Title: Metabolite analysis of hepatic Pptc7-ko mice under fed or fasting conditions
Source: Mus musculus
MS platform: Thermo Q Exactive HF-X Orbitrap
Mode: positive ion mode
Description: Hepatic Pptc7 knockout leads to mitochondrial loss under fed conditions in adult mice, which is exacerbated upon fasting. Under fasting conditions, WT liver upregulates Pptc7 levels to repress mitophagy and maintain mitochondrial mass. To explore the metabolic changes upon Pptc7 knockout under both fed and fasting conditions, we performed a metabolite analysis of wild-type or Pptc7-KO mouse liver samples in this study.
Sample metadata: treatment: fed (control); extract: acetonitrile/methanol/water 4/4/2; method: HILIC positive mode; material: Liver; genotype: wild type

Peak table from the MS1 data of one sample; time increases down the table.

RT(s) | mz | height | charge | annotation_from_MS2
417 | 86.0970 | 3.8e6 | - |
418 | 269.0878 | 1.4e7 | 1 |
418 | 204.0874 | 1.2e7 | 1 | C9H18NS2+
419 | 831.5709 | 5.3e6 | - |
419 | 856.5809 | 3.6e6 | 1 |
419 | 104.9926 | 4.6e6 | - |
420 | 834.5993 | 4.2e7 | 1 | PC 40:6, C48H84NO8P [M+H]+
420 | 828.5507 | 2.0e7 | - |
420 | 830.5659 | 1.1e7 | - |
422 | 627.5340 | 9.0e6 | 1 |
423 | 836.6083 | 7.4e6 | - |
423 | 832.5839 | 3.4e7 | 1 | C48H82NO8P [M+H]+
426 | 810.5995 | 7.2e7 | 1 | PC 38:4, C46H84NO8P [M+H]+
426 | 782.5687 | 3.2e8 | 1 |
426 | 806.5687 | 3.1e8 | 1 | C46H81NO8P+
426 | 804.5514 | 2.6e7 | 1 |
426 | 829.5539 | 1.0e7 | - |
426 | 796.5829 | 4.9e6 | 1 |
427 | 83.0609 | 4.0e6 | - |
429 | 786.5994 | 8.8e7 | 1 | PC 36:2, C44H84NO8P [M+H]+
429 | 756.5535 | 6.1e7 | 1 |
429 | 184.0732 | 4.3e6 | - | C5H15NO4P+
429 | 754.5381 | 3.8e6 | 1 |
429 | 758.5691 | 7.5e8 | 1 | C42H81NO8P+
429 | 772.5835 | 7.0e6 | 1 | C43H82NO8P [M+H]+
429 | 778.5361 | 5.8e6 | 1 | C42H78NO8P [M+Na]+
430 | 780.5513 | 6.2e7 | 1 | C42H80NO8P [M+Na]+
430 | 744.5541 | 5.0e6 | 1 | C41H78NO8P [M+H]+
430 | 86.0969 | 3.5e6 | - |
430 | 732.5535 | 1.6e7 | 1 |
430 | 796.5244 | 7.9e6 | 1 | C42H80KNO8P+
430 | 730.5379 | 7.4e6 | 1 | C40H77NO8P+
431 | 734.5687 | 1.7e7 | 1 |
432 | 190.1259 | 1.7e7 | 1 |
432 | 291.0697 | 9.2e6 | 1 |
433 | 750.5220 | 4.2e6 | 1 |
434 | 88.0762 | 2.6e7 | - |
434 | 245.1859 | 1.1e7 | 1 | C12H25N2O3+
434 | 448.3418 | 9.5e6 | 1 | CAR 20:4, C27H45NO4 [M+H]+
434 | 118.1229 | 8.0e6 | - | C6H16NO+
434 | 247.1665 | 5.6e6 | 1 |
434 | 105.0427 | 4.4e6 | 1 |
436 | 86.0970 | 6.0e6 | - |
437 | 426.3576 | 4.7e7 | 1 | C25H48NO4+
437 | 428.3751 | 4.2e6 | 1 |
438 | 129.1023 | 3.9e6 | 1 |
439 | 424.3419 | 2.3e7 | 1 | C25H46NO4+
440 | 400.3420 | 2.6e7 | 1 | C23H46NO4+
440 | 398.3263 | 9.1e6 | 1 | C23H44NO4+
440 | 104.9927 | 6.1e6 | - |
440 | 854.5667 | 1.1e7 | 1 | C48H82NO8P [M+Na]+
440 | 856.5813 | 1.1e7 | 1 |
441 | 832.5842 | 6.5e7 | 1 | C46H84NNaO8P+
441 | 834.5994 | 5.8e7 | 1 | C48H85NO8P+
442 | 830.5659 | 1.8e7 | 1 |
442 | 810.5998 | 8.9e7 | 1 | PC 38:4, C46H84NO8P [M+H]+
442 | 828.5509 | 3.7e7 | 1 |
442 | 844.5251 | 5.5e6 | 1 |
442 | 820.5833 | 4.3e6 | 1 | C47H83NO8P+
443 | 806.5691 | 4.3e8 | 1 | C46H81NO8P+
443 | 796.5832 | 5.3e6 | 1 |
443 | 782.5693 | 4.1e8 | 1 |
443 | 804.5517 | 4.6e7 | 1 |
443 | 820.5245 | 6.1e6 | 1 | C42H81KNNaO8P+
445 | 784.5823 | 1.3e8 | 1 |
445 | 786.5995 | 1.2e8 | 1 | PC 36:2, C44H84NO8P [M+H]+
445 | 754.5377 | 4.5e6 | 1 |
446 | 756.5538 | 8.3e7 | 1 |
446 | 772.5841 | 8.9e6 | 1 | C43H83NO8P+
446 | 778.5361 | 8.7e6 | 1 | C42H78NO8P [M+Na]+
446 | 770.5679 | 4.2e6 | 1 |
446 | 184.0733 | 3.5e6 | - | C5H15NO4P+
447 | 758.5693 | 6.9e8 | 1 | C42H81NO8P+
447 | 780.5512 | 9.3e7 | 1 | C42H80NO8P [M+Na]+
447 | 732.5537 | 2.3e7 | 1 |
447 | 796.5245 | 1.3e7 | 1 | C42H80KNO8P+
447 | 744.5543 | 7.0e6 | 1 | C41H78NO8P [M+H]+
447 | 862.5533 | 3.8e6 | 1 |
448 | 734.5690 | 1.9e7 | 1 |
448 | 165.0509 | 1.1e7 | 1 |
448 | 730.5383 | 1.1e7 | 1 |
448 | 199.0012 | 6.1e6 | 1 |
449 | 181.0284 | 2.4e7 | - |
449 | 199.9990 | 1.1e7 | 1 |
450 | 222.0550 | 5.5e6 | 1 |
450 | 222.0050 | 4.9e6 | 1 |
450 | 370.2951 | 4.5e6 | 1 |
451 | 721.5069 | 1.2e7 | 1 |
451 | 146.0189 | 5.2e6 | 1 |
451 | 190.1260 | 4.4e6 | 1 |
452 | 245.1860 | 1.2e7 | 1 |
453 | 372.3108 | 6.8e6 | 1 |
460 | 149.0186 | 2.5e7 | 1 |
460 | 400.3422 | 6.0e6 | 1 | C23H46NO4+
464 | 448.3413 | 1.1e7 | 1 | C27H46NO4+
464 | 186.9954 | 5.5e6 | 1 |
464 | 105.0427 | 4.2e6 | 1 |
464 | 158.1540 | 3.7e7 | 1 |
465 | 452.3734 | 6.7e6 | 1 | CAR 20:2, C27H49NO4 [M+H]+
466 | 426.3575 | 2.1e8 | 1 | C25H48NO4+
466 | 428.3749 | 2.1e7 | 1 |
466 | 104.1074 | 3.6e6 | - |
467 | 446.3251 | 5.0e6 | 1 |
467 | 424.3420 | 1.4e8 | 1 | C25H46NO4+
467 | 176.1281 | 1.8e7 | 1 | C8H18NO3+
467 | 663.4537 | 5.5e6 | 1 |
467 | 414.3577 | 5.0e6 | 1 | CAR 17:0, C24H47NO4 [M+H]+
468 | 135.0029 | 1.8e7 | 1 |
468 | 422.3256 | 1.3e7 | 1 | C25H44NO4+
468 | 400.3420 | 1.9e8 | 1 | C23H46NO4+
469 | 398.3265 | 6.5e7 | 1 | C23H44NO4+
469 | 394.2951 | 8.2e6 | 1 | CAR 16:3, C23H39NO4 [M+H]+
469 | 813.6841 | 5.3e6 | 1 | SM 42:2;O2, C47H93N2O6P [M+H]+
469 | 396.3109 | 2.3e7 | 1 | C23H42NO4+
469 | 382.2951 | 1.8e7 | 1 | CAR 15:2, C22H39NO4 [M+H]+
470 | 370.2952 | 3.9e7 | 1 |
470 | 386.3264 | 6.5e6 | 1 | CAR 15:0, C22H43NO4 [M+H]+
471 | 164.0562 | 8.2e7 | 1 |
472 | 372.3108 | 4.5e7 | 1 |
472 | 368.2794 | 7.8e6 | 1 | CAR 14:2, C21H37NO4 [M+H]+
473 | 524.3713 | 9.1e6 | 1 | LPC 18:0, C26H54NO7P [M+H]+
473 | 703.5748 | 1.1e7 | 1 |
473 | 522.3560 | 5.2e6 | 1 |
474 | 454.2927 | 3.9e6 | 1 | LPE 16:0, C21H44NO7P [M+H]+
475 | 520.3402 | 1.1e7 | 1 | LPC 18:2, C26H50NO7P [M+H]+
475 | 344.2795 | 1.2e7 | 1 |
475 | 118.1229 | 3.6e6 | 1 | C6H16NO+
476 | 496.3399 | 6.5e7 | 1 | LPC 16:0, C24H50NO7P [M+H]+
476 | 205.1547 | 2.9e7 | 1 |
476 | 518.3221 | 1.9e7 | 1 | LPC 16:0, C24H50NO7P [M+Na]+
476 | 116.0709 | 6.1e6 | 1 | C5H10NO2+
476 | 342.2638 | 3.8e6 | 1 | CAR 12:1, C19H35NO4 [M+H]+
477 | 104.9927 | 1.1e7 | 1 |
477 | 268.9983 | 3.7e6 | 1 |
477 | 186.9954 | 6.3e6 | 1 |
477 | 146.0189 | 5.3e6 | - |
478 | 150.0948 | 7.7e7 | 1 | C6H16NOS+
478 | 544.3396 | 7.3e6 | 1 |
479 | 90.0919 | 6.2e6 | 1 |
480 | 426.3576 | 3.6e6 | 1 | C25H48NO4+
480 | 316.2480 | 2.7e7 | 1 | CAR 10:0, C17H33NO4 [M+H]+
480 | 522.3558 | 5.0e6 | 1 |
482 | 520.3398 | 1.1e7 | 1 |
482 | 314.2323 | 9.4e6 | 1 | CAR 10:1, C17H32NO4 [M]+
482 | 116.1072 | 3.7e6 | 1 | C6H14NO+
484 | 144.9821 | 5.7e6 | 1 |
485 | 442.3526 | 1.5e7 | 1 | CAR 18:1;O, C25H47NO5 [M+H]+
485 | 568.3397 | 3.8e6 | 1 | LPC 22:6, C30H50NO7P [M+H]+
486 | 544.3391 | 1.3e7 | 1 | LPC 20:4, C28H50NO7P [M+H]+
486 | 440.3369 | 3.0e7 | 1 | CAR 18:2;O, C25H45NO5 [M+H]+
486 | 358.2585 | 4.1e6 | 1 |
487 | 524.3711 | 3.4e7 | 1 | LPC 18:0, C26H54NO7P [M+H]+
487 | 416.3369 | 3.0e7 | 1 | CAR 16:0;O, C23H45NO5 [M+H]+
487 | 414.3213 | 2.0e7 | 1 | CAR 16:1;O, C23H43NO5 [M+H]+
487 | 522.3557 | 1.9e7 | 1 | LPC 18:1, C26H52NO7P [M+H]+
487 | 546.3531 | 6.1e6 | 1 | LPC 18:0, C26H54NO7P [M+Na]+
487 | 83.0610 | 5.1e6 | - |
487 | 288.2167 | 3.6e7 | 1 |
487 | 142.1227 | 6.1e6 | 1 | C8H16NO+
488 | 520.3400 | 5.9e7 | 1 | LPC 18:2, C26H50NO7P [M+H]+
488 | 542.3216 | 1.8e7 | 1 |
488 | 412.3055 | 1.0e7 | 1 | CAR 16:2;O, C23H41NO5 [M+H]+
489 | 496.3397 | 2.6e8 | 1 | LPC 16:0, C24H50NO7P [M+H]+
489 | 518.3217 | 8.8e7 | 1 | LPC 16:0, C24H50NO7P [M+Na]+
489 | 386.2898 | 9.4e6 | 1 |
489 | 104.1074 | 8.9e6 | 1 | C5H14NO [M]+
489 | 534.2954 | 5.7e6 | 1 |
490 | 494.3241 | 4.9e6 | 1 |
490 | 134.1176 | 9.5e6 | 1 | C6H16NO2+
493 | 166.0863 | 3.0e7 | 1 | C9H12NO2+
493 | 120.0810 | 1.0e7 | 1 | C8H10N+
497 | 118.1229 | 1.2e7 | 1 | C6H16NO+
500 | 129.1024 | 4.3e6 | 1 |
501 | 260.1855 | 2.5e7 | 1 |
501 | 130.1228 | 1.4e7 | 1 | C7H16NO+
503 | 132.1020 | 9.0e7 | 1 |
503 | 176.0657 | 9.1e6 | 1 |
504 | 218.1750 | 4.6e6 | 1 | C11H24NO3+
504 | 88.0762 | 1.7e7 | 1 |
506 | 160.0757 | 7.8e6 | 1 |
507 | 86.0970 | 2.9e7 | 1 |
510 | 174.1490 | 2.0e8 | 1 | C9H20NO2+
510 | 721.5067 | 6.6e6 | 1 |
512 | 188.0705 | 6.1e6 | 1 |
513 | 205.0971 | 1.0e7 | 1 | C11H13N2O2+
513 | 246.1699 | 7.7e6 | 1 |
513 | 134.1176 | 7.0e6 | 1 | C6H16NO2+
513 | 116.1073 | 4.7e6 | 1 | C6H14NO+
514 | 101.0714 | 3.9e6 | 1 | C4H9N2O+
515 | 102.0918 | 8.3e6 | 1 |
527 | 186.9953 | 7.2e6 | 1 |
527 | 105.0427 | 4.5e6 | 1 |
527 | 146.0188 | 5.6e6 | 1 |
527 | 268.9983 | 4.4e6 | - |
528 | 104.9927 | 1.2e7 | 1 |
531 | 232.1543 | 5.2e7 | 1 | C11H22NO4+
532 | 150.0583 | 6.3e6 | 1 | Methionine, C5H11NO2S [M+H]+
532 | 254.1361 | 5.9e6 | 1 |
542 | 144.1020 | 4.9e7 | 1 |
542 | 165.0509 | 1.2e7 | - |
542 | 145.1052 | 3.7e6 | 1 |
543 | 222.0049 | 7.9e6 | 1 |
543 | 143.1179 | 4.2e6 | 1 | C7H15N2O+
544 | 181.0284 | 3.1e7 | 1 |
544 | 132.1020 | 9.0e6 | 1 | C6H14NO2+
544 | 222.0549 | 7.5e6 | 1 |
544 | 262.9814 | 4.9e6 | - |
544 | 148.1331 | 6.4e6 | 1 | C7H18NO2+
549 | 176.1393 | 2.4e7 | 1 |
551 | 181.0946 | 6.2e6 | - |
551 | 120.0919 | 5.2e6 | 1 |
552 | 257.1470 | 3.4e8 | 1 | C10H22N2NaO4+
552 | 140.0682 | 3.0e8 | 1 |
552 | 273.1208 | 9.7e6 | 1 | C10H22KN2O4+
552 | 216.0542 | 6.3e6 | 1 |
553 | 118.0866 | 1.4e9 | 1 |
553 | 235.1651 | 5.2e7 | 1 | C10H23N2O4+
553 | 156.0420 | 2.8e7 | 1 |
553 | 333.1329 | 5.9e6 | 1 |
553 | 119.0835 | 5.7e6 | 1 |
554 | 72.0814 | 8.7e6 | - |
554 | 257.0808 | 4.3e6 | 1 |
555 | 221.1858 | 8.9e7 | 1 |
558 | 104.1075 | 8.1e8 | 1 | C5H14NO [M]+
560 | 104.1762 | 3.7e6 | - |
562 | 218.1386 | 4.4e7 | 1 |
564 | 134.1177 | 5.5e7 | 1 | C6H16NO2+
564 | 182.0812 | 8.6e6 | 1 | Tyrosine, C9H11NO3 [M+H]+
569 | 130.0864 | 1.4e7 | 1 | C6H12NO2+
577 | 138.0550 | 2.1e7 | 1 | C7H8NO2+
578 | 137.0710 | 1.5e7 | 1 | 1-Methylnicotinamide, C7H9N2O [M]+
580 | 276.1804 | 8.6e6 | 1 | CAR 6:0;O, C13H25NO5 [M+H]+
581 | 105.0427 | 4.2e6 | - |
583 | 204.1342 | 1.2e7 | 1 | C8H18N3O3+
583 | 141.0658 | 6.8e6 | 1 |
584 | 104.0711 | 6.5e7 | 1 |
586 | 116.0709 | 1.2e8 | 1 |
586 | 70.0658 | 8.4e6 | 1 |
586 | 117.0742 | 7.0e6 | 1 |
588 | 183.0433 | 1.3e7 | 1 | C4H11N2O4S+
592 | 245.1607 | 9.3e6 | 1 | C10H21N4O3+
593 | 262.1648 | 6.5e7 | 1 | CAR 5:0;O, C12H23NO5 [M+H]+
593 | 168.0437 | 6.9e6 | 1 |
594 | 167.0736 | 1.4e7 | 1 |
598 | 359.1033 | 4.3e6 | 1 |
599 | 786.1642 | 8.8e6 | 1 |
599 | 148.0967 | 7.6e6 | 1 | C6H14NO3+
599 | 356.2065 | 4.0e6 | 1 | CAR 11:3;O2, C18H29NO6 [M+H]+
599 | 106.0866 | 3.9e7 | 1 | C4H12NO2+
599 | 146.0811 | 1.2e7 | 1 | C6H12NO3+
599 | 88.0762 | 4.8e6 | 1 |
599 | 189.1232 | 3.6e6 | 1 |
603 | 120.1021 | 1.7e7 | 1 | C5H14NO2+
603 | 358.2222 | 1.0e7 | 1 | CAR 11:2;O2, C18H31NO6 [M+H]+
604 | 161.0920 | 3.8e6 | 1 |
604 | 148.0038 | 8.6e6 | 1 |
604 | 523.0479 | 4.1e6 | 1 |
607 | 108.0117 | 4.7e6 | - |
607 | 876.1095 | 1.0e7 | 1 |
608 | 126.0222 | 8.1e8 | 1 | C2H8NO3S+
608 | 251.0365 | 1.2e8 | 1 |
608 | 167.0485 | 9.6e7 | 1 | C4H11N2O3S+
608 | 501.0658 | 4.4e7 | 1 |
608 | 626.0805 | 3.4e7 | 1 |
608 | 751.0951 | 1.3e7 | 1 |
608 | 376.0510 | 1.1e7 | 1 |
608 | 143.0485 | 2.0e7 | 1 |
608 | 127.0214 | 6.2e6 | - |
608 | 108.0117 | 5.7e6 | - |
609 | 169.9858 | 1.6e7 | - |
611 | 204.1232 | 1.2e9 | 1 | C9H18NO4+
611 | 85.0290 | 1.3e7 | 1 |
611 | 226.1050 | 5.1e6 | 1 |
611 | 270.0640 | 3.8e6 | - |
612 | 574.0947 | 1.2e7 | 1 |
613 | 288.0746 | 5.0e7 | 1 |
613 | 385.1287 | 2.7e7 | 1 | S-adenosylhomocysteine, C14H20N6O5S [M+H]+
613 | 310.0565 | 4.0e6 | 1 |
614 | 169.9858 | 8.2e6 | - |
615 | 248.1493 | 2.7e8 | 1 | CAR 4:0;O, C11H21NO5 [M+H]+
615 | 120.1021 | 1.3e7 | 1 | C5H14NO2+
616 | 181.0283 | 5.4e6 | - |
616 | 104.1074 | 2.5e7 | 1 | C5H14NO [M]+
618 | 196.0968 | 5.0e6 | 1 | C10H14NO3+
618 | 344.2066 | 3.5e7 | 1 | CAR 10:2;O2, C17H29NO6 [M+H]+
618 | 132.0656 | 2.9e7 | 1 |
619 | 130.0864 | 2.0e7 | 1 | C6H12NO2+
619 | 666.1321 | 1.9e7 | 1 |
619 | 175.1077 | 1.1e7 | 1 |
619 | 188.1281 | 1.1e7 | 1 | C9H18NO3+
619 | 143.0815 | 4.0e6 | - |
620 | 129.0660 | 3.7e7 | 1 | C5H9N2O2+
620 | 120.0658 | 1.6e7 | 1 |
620 | 388.2328 | 6.0e6 | 1 |
620 | 136.0618 | 5.3e6 | 1 |
620 | 83.0610 | 5.2e6 | - |
620 | 340.1754 | 3.8e6 | 1 |
620 | 106.0866 | 5.5e6 | - | C4H12NO2+
622 | 342.1910 | 8.2e6 | 1 | CAR 10:3;O2, C17H27NO6 [M+H]+
622 | 104.0711 | 4.6e7 | 1 |
623 | 123.0555 | 4.7e6 | 1 | C6H7N2O+
623 | 255.0974 | 4.0e6 | 1 | Nicotinamide riboside, C11H15N2O5 [M]+
623 | 90.0555 | 5.8e7 | 1 |
626 | 288.0746 | 6.9e6 | 1 | C8H18NO8S+
626 | 270.0640 | 6.6e6 | - |
626 | 148.0790 | 3.6e6 | 1 | C6H14NOS+
627 | 169.9858 | 3.5e6 | - |
628 | 132.0769 | 1.0e9 | 1 | C4H10N3O2+
628 | 263.1461 | 4.5e7 | 1 |
628 | 154.0586 | 2.7e7 | 1 |
628 | 133.0738 | 1.2e7 | 1 |
628 | 136.0481 | 7.9e6 | 1 |
628 | 249.1558 | 5.2e6 | 1 |
631 | 169.9857 | 4.8e6 | - |
632 | 362.2170 | 6.0e7 | 1 | C17H32NO7+
633 | 114.0665 | 1.5e7 | 1 | C4H8N3O+
633 | 330.1908 | 6.2e6 | 1 | C16H28NO6+
634 | 129.0660 | 5.3e6 | 1 | C5H9N2O2+
634 | 212.0528 | 4.4e6 | 1 |
635 | 252.0776 | 3.6e7 | 1 |
635 | 288.1010 | 1.1e7 | 1 | C11H18N3O4S+
635 | 481.1661 | 8.5e6 | 1 |
635 | 810.1327 | 5.6e6 | 1 | Acetyl-CoA, C23H38N7O17P3S [M+H]+
635 | 268.0515 | 5.3e6 | 1 |
635 | 360.2014 | 4.6e6 | 1 |
636 | 230.0958 | 2.0e8 | 1 | C9H16N3O2S+
636 | 457.1685 | 4.7e7 | 1 |
636 | 186.1059 | 2.2e7 | 1 |
636 | 459.1839 | 2.1e7 | 1 |
636 | 245.1065 | 7.5e6 | 1 | C9H17N4O2S+
636 | 244.0749 | 6.8e6 | 1 |
636 | 261.1015 | 4.6e6 | 1 |
636 | 272.1238 | 3.6e6 | 1 |
636 | 152.0488 | 5.6e6 | 1 |
637 | 312.1164 | 1.4e7 | 1 |
637 | 198.1237 | 6.1e6 | 1 |
637 | 160.0968 | 5.2e7 | 1 |
637 | 110.0274 | 4.7e7 | 1 |
637 | 118.0614 | 3.1e7 | 1 |
637 | 166.0862 | 1.3e7 | 1 |
637 | 560.0790 | 1.2e7 | 1 | C15H24N5O14P2+
637 | 337.0996 | 1.2e7 | 1 |
638 | 169.9858 | 4.2e6 | - |
638 | 290.1346 | 1.4e8 | 1 |
639 | 176.1030 | 1.4e7 | 1 |
640 | 608.0888 | 1.6e7 | 1 |
640 | 362.2171 | 1.3e7 | 1 |
640 | 204.0867 | 1.1e7 | 1 |
640 | 138.0550 | 6.9e6 | 1 | C7H8NO2+
640 | 186.0760 | 5.9e6 | 1 | C8H12NO4+
641 | 217.1294 | 5.3e6 | - |
641 | 915.1722 | 4.5e6 | 1 |
642 | 179.0484 | 5.1e6 | 1 |
643 | 308.0909 | 3.3e8 | 1 |
643 | 218.1386 | 3.5e7 | 1 | C10H20NO4+
643 | 171.0763 | 2.2e7 | 1 | C7H11N2O3+
643 | 330.0727 | 1.8e7 | 1 |
643 | 615.1745 | 4.5e6 | 1 |
644 | 147.0765 | 4.1e8 | 1 | C5H10N2O3 [M+H]+
644 | 130.0500 | 1.8e8 | 1 |
644 | 101.0714 | 4.6e6 | 1 | C4H9N2O+
644 | 84.0450 | 3.5e7 | 1 |
644 | 768.1221 | 9.0e6 | 1 | Coenzyme a, C21H36N7O16P3S [M+H]+
645 | 83.0609 | 7.3e6 | - |
646 | 176.1281 | 2.3e7 | 1 | C8H18NO3+
646 | 129.0660 | 8.3e7 | 1 | C5H9N2O2+
647 | 132.0768 | 7.4e7 | 1 | C4H10N3O2+
649 | 146.0924 | 6.3e7 | 1 | 4-guanidinobutanoic acid, C5H11N3O2 [M+H]+
650 | 318.1911 | 4.0e8 | 1 |
650 | 316.1754 | 1.2e8 | - | CAR 8:2;O2, C15H25NO6 [M+H]+
650 | 314.1597 | 2.2e7 | 1 |
650 | 362.2172 | 1.5e7 | 1 |
650 | 396.1681 | 3.7e6 | 1 |
652 | 360.2014 | 4.8e7 | 1 |
652 | 405.0093 | 3.2e7 | 1 | Uridine 5'-diphosphate, C9H14N2O12P2 [M+H]+
652 | 317.1788 | 1.9e7 | - |
652 | 104.0710 | 1.6e7 | 1 |
652 | 584.0888 | 1.1e7 | 1 | C15H28N3O17P2+
652 | 714.1153 | 9.0e6 | 1 |
652 | 133.0608 | 6.9e6 | 1 |
652 | 422.0357 | 6.5e6 | 1 |
652 | 358.1858 | 5.5e6 | 1 |
652 | 589.0443 | 4.2e6 | 1 |
652 | 187.1077 | 4.0e6 | 1 |
653 | 84.0450 | 2.9e7 | 1 |
653 | 102.0554 | 1.1e7 | 1 |
653 | 76.0399 | 7.0e6 | 1 |
653 | 175.0825 | 4.7e6 | 1 | C5H11N4O3+
653 | 148.0605 | 3.0e8 | 1 | C5H9NO4 [M+H]+
654 | 106.0503 | 5.1e6 | 1 |
655 | 664.1164 | 7.9e7 | 1 |
655 | 134.0448 | 1.4e7 | 1 |
655 | 198.1236 | 6.8e6 | 1 |
655 | 686.0981 | 3.8e6 | 1 |
655 | 170.0924 | 3.1e7 | 1 |
655 | 302.1597 | 2.2e7 | 1 | CAR 7:2;O2, C14H23NO6 [M+H]+
657 | 284.1256 | 1.3e7 | 1 |
657 | 123.0555 | 1.2e7 | 1 |
657 | 441.1550 | 3.7e6 | 1 |
659 | 348.0704 | 4.3e8 | 1 |
